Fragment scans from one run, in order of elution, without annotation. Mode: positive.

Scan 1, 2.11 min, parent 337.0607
- 132.080 ... 7
- 146.067 ... 4
- 160.089 ... 3
- 175.113 ... 23
- 178.118 ... 4
- 203.128 ... 100
- 204.062 ... 68
- 205.077 ... 3
- 213.155 ... 3
- 217.115 ... 70
- 221.107 ... 13
- 233.124 ... 20
- 235.147 ... 4
- 247.130 ... 100
- 275.110 ... 7
- 277.135 ... 4
- 278.170 ... 3
- 279.153 ... 64
- 291.144 ... 14
- 293.174 ... 11
- 319.169 ... 2

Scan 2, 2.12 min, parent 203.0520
- 114.125 ... 15
- 115.110 ... 21
- 116.133 ... 19
- 125.169 ... 18
- 126.104 ... 20
- 129.979 ... 7
- 133.058 ... 26
- 143.092 ... 59
- 145.114 ... 6
- 146.040 ... 12
- 147.125 ... 6
- 157.163 ... 16
- 158.199 ... 52
- 159.176 ... 25
- 160.124 ... 38
- 171.125 ... 18
- 172.146 ... 42
- 173.146 ... 16
- 175.081 ... 41
- 185.120 ... 100
- 186.148 ... 18
- 188.078 ... 7

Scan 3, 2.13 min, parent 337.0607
- 132.082 ... 8
- 138.090 ... 8
- 146.033 ... 5
- 160.102 ... 3
- 175.039 ... 24
- 178.015 ... 4
- 203.068 ... 100
- 203.986 ... 73
- 204.974 ... 3
- 213.051 ... 3
- 217.081 ... 65
- 221.085 ... 14
- 233.037 ... 19
- 235.077 ... 3
- 247.090 ... 94
- 261.074 ... 2
- 275.083 ... 7
- 277.054 ... 3
- 279.116 ... 62
- 291.099 ... 15
- 293.116 ... 12
- 319.184 ... 3

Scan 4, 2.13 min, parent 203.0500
- 83.103 ... 5
- 105.138 ... 4
- 107.135 ... 5
- 116.150 ... 21
- 117.013 ... 5
- 125.147 ... 18
- 131.154 ... 4
- 133.168 ... 10
- 143.144 ... 100
- 144.119 ... 7
- 150.146 ... 7
- 157.192 ... 15
- 158.161 ... 63
- 159.121 ... 22
- 160.046 ... 9
- 161.135 ... 9
- 165.039 ... 7
- 171.188 ... 6
- 172.196 ... 51
- 175.081 ... 41
- 185.168 ... 56
- 188.064 ... 5

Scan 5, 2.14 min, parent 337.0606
- 132.050 ... 7
- 138.083 ... 6
- 146.085 ... 4
- 160.099 ... 3
- 175.084 ... 22
- 178.060 ... 5
- 203.111 ... 100
- 204.046 ... 71
- 205.016 ... 3
- 213.096 ... 3
- 217.102 ... 65
- 221.111 ... 12
- 233.107 ... 20
- 235.133 ... 3
- 247.130 ... 90
- 248.116 ... 3
- 275.178 ... 8
- 277.156 ... 3
- 279.137 ... 62
- 291.139 ... 14
- 293.153 ... 12
- 319.113 ... 3

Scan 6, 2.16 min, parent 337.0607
- 132.038 ... 8
- 138.103 ... 6
- 146.080 ... 5
- 160.086 ... 4
- 175.057 ... 22
- 178.039 ... 4
- 203.075 ... 100
- 204.012 ... 71
- 205.115 ... 2
- 213.063 ... 3
- 217.070 ... 66
- 221.085 ... 12
- 233.092 ... 20
- 235.136 ... 4
- 247.113 ... 90
- 248.152 ... 3
- 275.106 ... 6
- 277.145 ... 3
- 279.136 ... 65
- 291.082 ... 16
- 293.123 ... 12
- 319.205 ... 3

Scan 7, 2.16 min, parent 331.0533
- 225.047 ... 12
- 243.201 ... 2
- 269.104 ... 26
- 271.059 ... 3
- 287.096 ... 100

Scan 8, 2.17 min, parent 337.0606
- 132.042 ... 9
- 138.074 ... 8
- 146.032 ... 4
- 160.098 ... 3
- 175.059 ... 25
- 178.015 ... 4
- 203.107 ... 100
- 204.017 ... 73
- 213.081 ... 3
- 217.095 ... 67
- 221.106 ... 15
- 233.058 ... 20
- 235.142 ... 3
- 247.096 ... 94
- 248.054 ... 2
- 261.103 ... 2
- 275.123 ... 7
- 277.054 ... 3
- 279.118 ... 64
- 291.093 ... 16
- 293.110 ... 12
- 319.270 ... 2

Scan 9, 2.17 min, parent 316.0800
- 124.161 ... 4
- 136.138 ... 14
- 138.148 ... 30
- 154.111 ... 21
- 156.127 ... 15
- 163.150 ... 8
- 168.101 ... 6
- 183.071 ... 12
- 195.085 ... 17
- 199.120 ... 5
- 207.108 ... 9
- 211.102 ... 27
- 212.097 ... 4
- 213.129 ... 8
- 225.142 ... 15
- 239.114 ... 100
- 240.089 ... 7
- 253.176 ... 30
- 255.207 ... 9
- 256.201 ... 35
- 258.136 ... 20
- 271.095 ... 30

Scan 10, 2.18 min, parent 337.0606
- 132.038 ... 7
- 138.095 ... 6
- 145.988 ... 4
- 160.073 ... 3
- 175.063 ... 24
- 178.027 ... 4
- 203.065 ... 100
- 204.018 ... 71
- 205.046 ... 2
- 213.076 ... 3
- 217.059 ... 65
- 218.012 ... 2
- 221.066 ... 12
- 233.070 ... 23
- 235.123 ... 4
- 247.110 ... 94
- 275.112 ... 7
- 277.057 ... 3
- 279.112 ... 64
- 291.085 ... 15
- 293.148 ... 12
- 319.197 ... 3

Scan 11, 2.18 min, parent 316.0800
- 154.185 ... 22
- 156.187 ... 16
- 168.178 ... 8
- 183.114 ... 11
- 195.150 ... 18
- 197.100 ... 3
- 199.197 ... 5
- 207.159 ... 8
- 211.153 ... 30
- 212.148 ... 4
- 213.162 ... 8
- 225.196 ... 16
- 239.198 ... 100
- 240.187 ... 6
- 253.210 ... 32
- 255.217 ... 10
- 258.160 ... 22
- 271.182 ... 34
- 297.185 ... 3

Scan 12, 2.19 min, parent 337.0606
- 132.091 ... 8
- 138.135 ... 6
- 146.126 ... 5
- 175.125 ... 23
- 178.099 ... 4
- 189.139 ... 2
- 203.140 ... 100
- 204.067 ... 76
- 205.099 ... 2
- 213.149 ... 2
- 217.147 ... 65
- 221.152 ... 13
- 233.131 ... 21
- 235.173 ... 3
- 247.163 ... 100
- 248.106 ... 3
- 275.207 ... 8
- 277.135 ... 3
- 279.184 ... 71
- 291.160 ... 18
- 293.198 ... 12
- 319.195 ... 2

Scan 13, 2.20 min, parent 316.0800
- 124.159 ... 5
- 154.152 ... 21
- 156.145 ... 15
- 166.165 ... 3
- 181.192 ... 12
- 183.089 ... 12
- 195.114 ... 17
- 197.105 ... 2
- 199.077 ... 4
- 207.117 ... 9
- 211.121 ... 31
- 212.091 ... 3
- 213.148 ... 9
- 225.152 ... 15
- 239.156 ... 100
- 240.124 ... 7
- 253.203 ... 28
- 255.265 ... 10
- 256.242 ... 39
- 258.144 ... 21
- 271.156 ... 32
- 297.182 ... 4

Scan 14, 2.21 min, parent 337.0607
- 132.025 ... 8
- 138.130 ... 7
- 146.080 ... 4
- 160.105 ... 4
- 175.092 ... 24
- 178.053 ... 4
- 203.116 ... 100
- 204.041 ... 77
- 205.060 ... 3
- 213.116 ... 3
- 217.096 ... 65
- 221.103 ... 14
- 233.109 ... 21
- 235.133 ... 3
- 247.144 ... 98
- 248.129 ... 2
- 275.152 ... 8
- 277.127 ... 3
- 279.128 ... 67
- 291.154 ... 17
- 293.143 ... 12
- 319.112 ... 3

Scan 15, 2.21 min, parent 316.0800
- 136.182 ... 17
- 138.176 ... 34
- 154.133 ... 23
- 156.128 ... 18
- 163.195 ... 9
- 168.146 ... 7
- 181.204 ... 13
- 183.096 ... 14
- 195.112 ... 19
- 199.099 ... 5
- 207.158 ... 9
- 211.142 ... 29
- 213.131 ... 8
- 225.149 ... 16
- 239.167 ... 100
- 240.143 ... 7
- 253.214 ... 31
- 255.254 ... 11
- 256.225 ... 38
- 258.191 ... 20
- 271.160 ... 34
- 297.140 ... 4

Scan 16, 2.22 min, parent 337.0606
- 132.102 ... 7
- 138.156 ... 7
- 146.074 ... 4
- 160.122 ... 3
- 175.087 ... 22
- 178.030 ... 4
- 203.142 ... 100
- 204.051 ... 75
- 205.072 ... 3
- 213.076 ... 2
- 217.120 ... 68
- 221.102 ... 12
- 233.097 ... 21
- 235.120 ... 3
- 247.111 ... 99
- 275.147 ... 7
- 277.137 ... 3
- 278.135 ... 3
- 279.169 ... 69
- 291.155 ... 15
- 293.183 ... 13
- 319.189 ... 4

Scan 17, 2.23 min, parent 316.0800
- 136.179 ... 18
- 138.175 ... 35
- 154.101 ... 24
- 156.164 ... 18
- 163.203 ... 10
- 166.216 ... 4
- 168.145 ... 8
- 183.083 ... 12
- 195.133 ... 19
- 199.187 ... 5
- 207.131 ... 9
- 211.136 ... 30
- 212.117 ... 4
- 213.239 ... 8
- 225.190 ... 17
- 239.151 ... 100
- 240.155 ... 7
- 253.188 ... 33
- 255.204 ... 11
- 258.186 ... 18
- 271.153 ... 35
- 297.155 ... 5

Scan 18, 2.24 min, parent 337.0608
- 132.021 ... 7
- 138.093 ... 7
- 146.039 ... 4
- 160.074 ... 3
- 175.085 ... 23
- 178.118 ... 3
- 203.083 ... 100
- 204.037 ... 68
- 213.085 ... 3
- 217.077 ... 67
- 221.069 ... 12
- 233.092 ... 19
- 235.078 ... 3
- 247.116 ... 90
- 248.118 ... 2
- 275.124 ... 7
- 277.120 ... 3
- 278.141 ... 2
- 279.114 ... 65
- 291.088 ... 16
- 293.134 ... 14
- 319.137 ... 3

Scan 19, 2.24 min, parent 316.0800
- 154.148 ... 24
- 156.174 ... 17
- 166.207 ... 3
- 168.167 ... 7
- 183.104 ... 13
- 195.153 ... 20
- 197.120 ... 3
- 199.134 ... 5
- 207.147 ... 8
- 211.177 ... 32
- 212.168 ... 3
- 213.178 ... 9
- 225.189 ... 16
- 239.167 ... 100
- 240.158 ... 7
- 253.218 ... 34
- 254.235 ... 3
- 255.251 ... 9
- 258.192 ... 20
- 271.156 ... 36
- 297.147 ... 3

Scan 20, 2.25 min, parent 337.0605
- 132.042 ... 7
- 138.110 ... 7
- 146.086 ... 4
- 160.091 ... 3
- 175.092 ... 24
- 178.028 ... 4
- 203.119 ... 100
- 204.059 ... 72
- 213.104 ... 3
- 217.133 ... 65
- 221.113 ... 12
- 233.106 ... 20
- 235.112 ... 3
- 247.151 ... 97
- 248.110 ... 3
- 275.147 ... 7
- 277.129 ... 3
- 278.142 ... 2
- 279.143 ... 60
- 280.150 ... 3
- 291.132 ... 15
- 293.144 ... 12

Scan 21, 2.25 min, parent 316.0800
- 154.096 ... 23
- 156.162 ... 16
- 163.203 ... 10
- 166.197 ... 3
- 168.161 ... 9
- 183.078 ... 11
- 195.134 ... 18
- 197.101 ... 3
- 199.098 ... 5
- 207.128 ... 8
- 211.134 ... 32
- 212.121 ... 4
- 213.232 ... 9
- 225.130 ... 16
- 239.147 ... 100
- 240.129 ... 7
- 253.207 ... 35
- 255.222 ... 10
- 256.273 ... 43
- 258.117 ... 19
- 271.133 ... 35
- 297.166 ... 4

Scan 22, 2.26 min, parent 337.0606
- 132.055 ... 7
- 138.097 ... 7
- 146.057 ... 4
- 160.072 ... 4
- 175.092 ... 22
- 178.019 ... 3
- 203.108 ... 100
- 204.054 ... 71
- 213.123 ... 3
- 217.117 ... 67
- 221.128 ... 13
- 233.106 ... 21
- 235.130 ... 4
- 247.136 ... 93
- 248.082 ... 4
- 275.150 ... 7
- 277.140 ... 3
- 279.170 ... 69
- 280.220 ... 3
- 291.141 ... 15
- 293.177 ... 12
- 319.198 ... 3

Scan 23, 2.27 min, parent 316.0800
- 136.134 ... 6
- 138.155 ... 10
- 154.109 ... 7
- 156.116 ... 5
- 163.176 ... 2
- 168.097 ... 2
- 181.191 ... 4
- 182.107 ... 100
- 183.104 ... 6
- 195.117 ... 6
- 207.121 ... 3
- 211.142 ... 9
- 213.172 ... 3
- 225.165 ... 5
- 239.162 ... 29
- 240.174 ... 3
- 253.191 ... 10
- 255.188 ... 3
- 256.255 ... 13
- 258.141 ... 14
- 271.171 ... 11

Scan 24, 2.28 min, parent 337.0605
- 132.060 ... 9
- 138.089 ... 6
- 146.041 ... 5
- 160.152 ... 3
- 175.061 ... 24
- 178.016 ... 4
- 203.069 ... 100
- 204.015 ... 71
- 213.058 ... 3
- 217.085 ... 65
- 221.081 ... 13
- 233.089 ... 22
- 235.066 ... 3
- 247.085 ... 94
- 248.026 ... 3
- 275.127 ... 6
- 277.108 ... 3
- 278.070 ... 3
- 279.120 ... 65
- 291.078 ... 16
- 293.123 ... 12
- 319.132 ... 3

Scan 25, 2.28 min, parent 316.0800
- 154.170 ... 24
- 156.169 ... 18
- 163.214 ... 10
- 168.163 ... 7
- 183.124 ... 15
- 195.175 ... 19
- 197.115 ... 3
- 199.158 ... 5
- 207.174 ... 9
- 211.171 ... 30
- 212.128 ... 4
- 213.175 ... 10
- 225.183 ... 17
- 239.176 ... 100
- 240.193 ... 8
- 253.238 ... 35
- 254.267 ... 2
- 255.243 ... 9
- 258.192 ... 23
- 271.193 ... 37
- 272.188 ... 2
- 297.200 ... 4

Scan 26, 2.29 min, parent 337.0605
- 132.028 ... 7
- 138.082 ... 6
- 146.040 ... 4
- 160.052 ... 4
- 175.071 ... 23
- 177.945 ... 5
- 189.067 ... 2
- 203.066 ... 100
- 204.002 ... 70
- 213.057 ... 2
- 217.053 ... 66
- 221.072 ... 11
- 233.069 ... 20
- 235.063 ... 3
- 247.066 ... 96
- 275.133 ... 8
- 277.079 ... 3
- 278.111 ... 2
- 279.075 ... 68
- 291.090 ... 16
- 293.143 ... 12
- 319.102 ... 3

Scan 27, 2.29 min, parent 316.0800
- 156.200 ... 16
- 168.209 ... 7
- 181.210 ... 10
- 183.139 ... 9
- 195.163 ... 17
- 197.169 ... 2
- 199.173 ... 4
- 207.206 ... 8
- 211.204 ... 28
- 212.152 ... 3
- 213.208 ... 9
- 225.217 ... 15
- 239.208 ... 100
- 240.207 ... 4
- 253.269 ... 31
- 255.225 ... 10
- 258.196 ... 13
- 271.195 ... 33
- 297.179 ... 3

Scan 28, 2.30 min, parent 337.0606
- 132.096 ... 8
- 138.102 ... 7
- 146.097 ... 4
- 160.144 ... 3
- 175.088 ... 25
- 178.062 ... 4
- 203.126 ... 100
- 204.050 ... 72
- 205.092 ... 2
- 213.155 ... 3
- 217.121 ... 67
- 221.107 ... 13
- 233.090 ... 19
- 235.147 ... 4
- 247.154 ... 94
- 275.147 ... 7
- 277.083 ... 3
- 278.194 ... 2
- 279.128 ... 63
- 291.109 ... 15
- 293.163 ... 12
- 319.194 ... 3

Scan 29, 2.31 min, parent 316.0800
- 138.166 ... 33
- 154.119 ... 24
- 156.153 ... 18
- 163.165 ... 9
- 166.177 ... 4
- 168.123 ... 7
- 181.208 ... 14
- 183.092 ... 16
- 195.115 ... 19
- 199.116 ... 5
- 207.155 ... 9
- 211.139 ... 31
- 212.113 ... 4
- 213.162 ... 9
- 225.167 ... 16
- 239.131 ... 100
- 240.119 ... 8
- 253.211 ... 35
- 255.233 ... 12
- 258.133 ... 29
- 271.161 ... 37
- 297.143 ... 4

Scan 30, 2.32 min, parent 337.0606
- 132.088 ... 7
- 138.141 ... 7
- 146.108 ... 4
- 160.127 ... 4
- 175.094 ... 22
- 178.085 ... 4
- 190.064 ... 2
- 203.110 ... 100
- 204.049 ... 73
- 213.088 ... 3
- 217.102 ... 64
- 221.120 ... 12
- 233.116 ... 20
- 235.159 ... 4
- 247.146 ... 93
- 275.128 ... 7
- 277.126 ... 3
- 279.143 ... 65
- 291.149 ... 15
- 293.187 ... 12

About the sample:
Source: Homo sapiens
MS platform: LTQ Orbitrap Velos (Thermo Scientific)
This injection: material: maternal plasma
Title: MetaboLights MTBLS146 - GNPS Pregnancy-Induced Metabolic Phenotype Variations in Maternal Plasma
